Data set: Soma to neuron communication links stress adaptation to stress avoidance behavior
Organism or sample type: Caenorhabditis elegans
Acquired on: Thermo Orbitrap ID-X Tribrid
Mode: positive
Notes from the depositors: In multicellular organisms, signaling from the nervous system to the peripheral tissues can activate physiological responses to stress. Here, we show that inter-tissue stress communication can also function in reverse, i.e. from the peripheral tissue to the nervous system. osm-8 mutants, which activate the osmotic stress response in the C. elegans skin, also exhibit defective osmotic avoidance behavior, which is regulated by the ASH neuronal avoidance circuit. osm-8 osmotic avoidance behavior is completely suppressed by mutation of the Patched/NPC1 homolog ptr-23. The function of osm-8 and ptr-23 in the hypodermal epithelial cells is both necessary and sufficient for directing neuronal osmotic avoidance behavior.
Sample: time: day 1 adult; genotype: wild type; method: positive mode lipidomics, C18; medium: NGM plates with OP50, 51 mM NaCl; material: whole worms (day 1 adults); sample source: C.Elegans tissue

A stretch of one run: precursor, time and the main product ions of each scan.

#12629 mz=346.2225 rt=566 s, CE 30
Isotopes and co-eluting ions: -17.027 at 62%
strong (>30%): 59.083 170.841 304.969 329.694

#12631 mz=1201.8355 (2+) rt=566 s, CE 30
strong (>30%): 184.073
medium (5-30%): 214.387 293.726 297.621 333.531 347.798 705.348 1012.246 1150.177

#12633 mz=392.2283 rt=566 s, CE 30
strong (>30%): 149.023 150.027
medium (5-30%): 57.070 119.012 141.152 157.916 278.857 295.267

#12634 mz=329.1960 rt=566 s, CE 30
strong (>30%): 66.196 79.942 85.164 95.773

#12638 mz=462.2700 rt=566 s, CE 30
strong (>30%): 58.647 85.563 95.844 157.551 171.275 171.667

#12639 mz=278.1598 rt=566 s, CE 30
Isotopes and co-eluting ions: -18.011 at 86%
strong (>30%): 67.162 136.392 149.023 239.639

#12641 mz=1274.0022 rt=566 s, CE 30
strong (>30%): 140.169 184.072 196.292 1024.622

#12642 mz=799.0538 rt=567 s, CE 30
strong (>30%): 184.073
medium (5-30%): 140.854 146.982 649.168

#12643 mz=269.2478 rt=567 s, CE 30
strong (>30%): 78.057 80.673 88.011 116.367 120.337 125.578 178.376

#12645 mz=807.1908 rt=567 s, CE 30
strong (>30%): 184.073
weak (<5%): 86.096 185.076

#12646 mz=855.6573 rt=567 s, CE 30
strong (>30%): 146.983 192.122 694.246 728.156

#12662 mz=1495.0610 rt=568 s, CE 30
strong (>30%): 184.073
medium (5-30%): 244.578 268.112 316.394

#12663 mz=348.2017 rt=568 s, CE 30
strong (>30%): 50.766 68.098 69.907 298.589

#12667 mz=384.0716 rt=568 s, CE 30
strong (>30%): 50.434 53.564 89.184 93.594

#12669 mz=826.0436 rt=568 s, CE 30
strong (>30%): 184.073 504.345 524.314
medium (5-30%): 517.560 722.016

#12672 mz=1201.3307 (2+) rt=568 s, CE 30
strong (>30%): 184.073
medium (5-30%): 199.056 219.782 333.383 598.239 600.935 1084.094 1456.403

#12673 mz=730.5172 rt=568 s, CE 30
strong (>30%): 184.073
weak (<5%): 86.097

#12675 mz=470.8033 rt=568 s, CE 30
strong (>30%): 53.163 63.602 64.367 75.519 143.344 143.883 340.375

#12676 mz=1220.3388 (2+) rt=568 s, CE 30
strong (>30%): 184.073
medium (5-30%): 399.477 504.340 524.314 645.490 646.485 714.149 769.455 828.557 829.555 830.560 2078.365

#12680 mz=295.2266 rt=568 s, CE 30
strong (>30%): 52.188 58.021 68.405 71.619 73.088 77.571 156.237 159.556 183.305 221.599 269.396 275.896

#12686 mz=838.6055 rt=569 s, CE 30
strong (>30%): 184.073
medium (5-30%): 143.385 161.652 213.764

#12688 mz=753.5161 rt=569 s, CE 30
strong (>30%): 120.869 307.829 376.966 585.482 612.498

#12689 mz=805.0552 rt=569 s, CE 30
strong (>30%): 184.073
weak (<5%): 86.096 124.999

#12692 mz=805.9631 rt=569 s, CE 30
strong (>30%): 184.073
weak (<5%): 86.096

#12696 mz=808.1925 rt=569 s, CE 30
strong (>30%): 184.073
medium (5-30%): 185.077
weak (<5%): 86.096

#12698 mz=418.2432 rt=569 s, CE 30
strong (>30%): 52.422 55.934 146.512 307.906 356.070

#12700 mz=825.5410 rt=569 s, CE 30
strong (>30%): 97.073 116.075 184.074 255.309 288.234 353.810 504.345 524.313 603.550 606.925 744.470 761.799

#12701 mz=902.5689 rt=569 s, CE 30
strong (>30%): 105.402 236.325 729.185 797.433

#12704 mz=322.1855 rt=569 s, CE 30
strong (>30%): 50.032 80.602 89.370 289.962 290.009

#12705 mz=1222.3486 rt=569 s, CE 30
strong (>30%): 184.073
medium (5-30%): 645.485 646.492 981.373

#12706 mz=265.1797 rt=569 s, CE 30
strong (>30%): 62.707 71.400 89.162 96.597 101.527 134.642

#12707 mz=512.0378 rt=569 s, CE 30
strong (>30%): 75.518 102.914 104.091 143.700 144.374 301.244

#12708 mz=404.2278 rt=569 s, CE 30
strong (>30%): 98.856 108.532 109.546 144.007 160.887 164.785

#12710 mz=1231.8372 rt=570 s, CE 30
strong (>30%): 146.981 645.483 769.472 813.122 1223.403

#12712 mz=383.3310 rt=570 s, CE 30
strong (>30%): 165.571 324.912 383.331
medium (5-30%): 53.839 91.823 92.166 93.754 291.927

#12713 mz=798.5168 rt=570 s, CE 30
strong (>30%): 86.524 117.243 132.132 145.215 145.399 184.074 241.152

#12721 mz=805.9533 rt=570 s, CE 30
strong (>30%): 184.073
weak (<5%): 86.096

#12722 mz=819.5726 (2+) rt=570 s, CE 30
strong (>30%): 184.073
medium (5-30%): 185.077 819.571
weak (<5%): 315.495 328.162 377.041 1339.250

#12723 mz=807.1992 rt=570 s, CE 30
strong (>30%): 184.073
weak (<5%): 86.096 185.077

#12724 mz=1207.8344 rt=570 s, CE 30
strong (>30%): 184.072
medium (5-30%): 180.143 194.123 200.255 213.063 480.806 765.091 852.009 953.042 1025.745

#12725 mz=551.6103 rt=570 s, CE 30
strong (>30%): 110.259 122.606 320.105

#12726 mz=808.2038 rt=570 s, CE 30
strong (>30%): 184.073
medium (5-30%): 185.077
weak (<5%): 86.096

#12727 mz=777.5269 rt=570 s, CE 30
strong (>30%): 133.132 135.320 280.966

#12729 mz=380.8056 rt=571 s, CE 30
strong (>30%): 54.534 62.611 81.532 90.290 138.565 171.537 307.110

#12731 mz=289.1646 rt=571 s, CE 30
strong (>30%): 92.428 104.922 108.848 230.420 239.328

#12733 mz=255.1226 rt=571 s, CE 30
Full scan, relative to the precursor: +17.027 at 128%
strong (>30%): 70.747 90.765 105.760 167.458

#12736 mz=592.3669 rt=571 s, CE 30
strong (>30%): 68.056 72.972 84.902 88.029 92.906 93.053 98.911 133.133 146.071 167.164 176.011 205.795 214.125 258.722 258.862 260.024 272.713 290.127 325.913 371.186 374.183 380.025 413.438 430.735 446.429 458.221 534.054

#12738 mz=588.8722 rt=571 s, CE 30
strong (>30%): 112.062 143.686 145.774 332.153 433.124

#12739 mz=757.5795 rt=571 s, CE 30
strong (>30%): 184.073
medium (5-30%): 185.077
weak (<5%): 86.096

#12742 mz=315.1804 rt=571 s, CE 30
strong (>30%): 77.380 89.073 93.048 152.591 185.629

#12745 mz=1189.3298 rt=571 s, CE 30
strong (>30%): 142.618 144.684 185.275 198.693 1119.289
